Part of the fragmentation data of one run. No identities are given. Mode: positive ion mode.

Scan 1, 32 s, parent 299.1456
{"m_z": [74.998,84.081,129.071,281.135,299.146],
 "rel": [3,4,3,3,100]}

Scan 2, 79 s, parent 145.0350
{"m_z": [52.971,84.960,97.008,102.970,104.008,105.070,118.966,120.980,121.966,122.019,131.890],
 "rel": [2,25,5,3,2,2,2,2,3,100,2]}

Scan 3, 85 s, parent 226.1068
{"m_z": [69.034,83.983,104.866,126.055,147.140,207.099,208.101,226.110],
 "rel": [4,4,3,44,3,7,4,100]}

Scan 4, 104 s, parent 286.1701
{"m_z": [56.925,58.959,66.087,243.723,267.156,268.162,286.169],
 "rel": [7,6,7,8,38,8,100]}

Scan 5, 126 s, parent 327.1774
{"m_z": [53.076,184.044,226.197,279.160,309.165,327.177],
 "rel": [4,11,5,6,9,100]}

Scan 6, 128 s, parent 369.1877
{"m_z": [68.920,83.028,369.189],
 "rel": [3,4,100]}

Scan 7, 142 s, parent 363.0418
{"m_z": [53.065,180.044,182.224,183.775,208.039,226.050,271.122,335.049,353.059,363.043],
 "rel": [4,8,6,5,34,9,5,37,100,42]}

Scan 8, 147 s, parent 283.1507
{"m_z": [206.039,207.042,265.141,266.145,283.151],
 "rel": [1,1,18,1,100]}

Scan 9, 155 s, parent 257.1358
{"m_z": [57.990,71.883,84.070,111.080,140.068,250.903,257.136],
 "rel": [2,3,3,6,17,3,100]}

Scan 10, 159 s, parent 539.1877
{"m_z": [61.902,155.820,175.037,237.827,278.894,331.073,341.949,539.189],
 "rel": [3,3,62,3,3,3,4,100]}

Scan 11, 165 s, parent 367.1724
{"m_z": [60.019,257.134,309.169,349.162,349.201,367.172],
 "rel": [1,2,3,3,6,100]}

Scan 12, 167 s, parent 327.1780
{"m_z": [51.914,64.938,148.042,175.040,181.049,251.852,309.167,327.177],
 "rel": [4,5,6,8,8,6,10,100]}

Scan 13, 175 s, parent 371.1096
{"m_z": [89.060,118.079,242.208,371.111],
 "rel": [9,7,7,100]}

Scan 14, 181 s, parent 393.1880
{"m_z": [94.953,99.044,124.088,162.092,204.044,222.076,260.151,261.154,298.007,375.177,393.188],
 "rel": [4,4,4,5,25,5,100,29,5,5,69]}

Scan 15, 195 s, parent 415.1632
{"m_z": [209.048,227.059,245.069,246.073,263.080,415.164],
 "rel": [3,31,100,4,57,25]}

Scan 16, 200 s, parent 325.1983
{"m_z": [69.034,81.033,81.070,95.049,99.044,101.060,111.080,151.075,181.049,191.107,212.176,263.165,307.152,325.198],
 "rel": [1,1,1,1,1,1,1,1,1,1,1,1,1,100]}

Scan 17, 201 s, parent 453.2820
{"m_z": [138.034,164.887,193.062,248.929,453.283],
 "rel": [4,4,4,4,100]}

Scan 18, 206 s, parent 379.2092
{"m_z": [73.984,125.096,137.060,174.097,209.117,279.121,303.160,321.171,379.209],
 "rel": [2,4,3,3,12,3,3,4,100]}

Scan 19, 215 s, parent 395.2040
{"m_z": [79.055,125.096,279.121,377.195,395.199],
 "rel": [6,38,8,10,100]}

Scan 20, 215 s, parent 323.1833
{"m_z": [80.077,83.995,84.901,123.043,137.060,137.070,153.091,291.981,323.183],
 "rel": [2,2,2,2,3,2,3,3,100]}

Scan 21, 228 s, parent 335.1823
{"m_z": [69.103,95.085,99.044,111.107,116.931,125.097,149.060,174.208,200.082,210.112,225.147,227.188,317.173,324.141,335.183],
 "rel": [1,1,2,1,1,2,1,1,1,3,1,1,2,2,100]}

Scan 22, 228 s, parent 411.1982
{"m_z": [51.075,67.054,97.065,97.101,125.097,129.068,209.079,411.196],
 "rel": [4,5,6,5,7,7,11,100]}

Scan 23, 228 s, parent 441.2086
{"m_z": [61.929,120.106,197.078,423.195,441.205],
 "rel": [3,2,11,9,100]}

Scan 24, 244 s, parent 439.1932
{"m_z": [121.101,122.930,149.096,209.078,284.322,311.910,330.751,338.270],
 "rel": [64,49,55,100,63,50,58,52]}

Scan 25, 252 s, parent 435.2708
{"m_z": [113.995,151.076,152.105,163.112,174.153,191.210,406.205,417.222,435.272],
 "rel": [3,2,2,2,2,2,3,4,100]}

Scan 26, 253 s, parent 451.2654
{"m_z": [107.086,139.819,151.074,156.867,179.105,214.003,225.108,235.093,249.145,251.125,309.165,335.182,336.187,347.163,375.213,376.441,377.193,393.224,394.227,451.272],
 "rel": [2,2,2,3,2,3,3,5,3,10,3,100,9,3,3,2,8,27,3,74]}

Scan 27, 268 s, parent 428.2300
{"m_z": [69.895,81.070,87.006,97.087,97.101,121.101,125.096,139.906,189.112,227.800,428.227],
 "rel": [19,24,18,16,22,27,43,18,24,21,100]}

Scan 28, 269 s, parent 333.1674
{"m_z": [52.938,159.183,202.110,269.965,315.160,322.259,333.166],
 "rel": [5,6,6,7,7,8,100]}

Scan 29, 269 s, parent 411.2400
{"m_z": [54.999,55.055,56.978,57.985,67.055,79.054,81.070,85.974,97.101,107.086,125.097,135.080,153.092,161.169,161.805,189.112,195.099,411.239],
 "rel": [7,7,7,6,8,9,10,8,15,8,13,8,10,7,7,8,13,100]}

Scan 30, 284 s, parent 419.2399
{"m_z": [401.267],
 "rel": [100]}

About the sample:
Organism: Homo sapiens
MS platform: Q Exactive
Study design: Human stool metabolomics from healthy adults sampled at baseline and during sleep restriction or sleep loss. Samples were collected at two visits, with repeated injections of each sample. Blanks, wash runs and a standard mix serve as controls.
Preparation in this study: Stool extracted with ethanol-water (9:1); reverse-phase C18 LC-MS/MS on a Q Exactive, positive electrospray mode, 5 uL injection.
Time: visit 2
Material: stool
Treatment: baseline (normal sleep)
Extract: ethanol-water (9:1)
Method: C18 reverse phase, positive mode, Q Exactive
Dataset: ONR Primary - Stool
Repository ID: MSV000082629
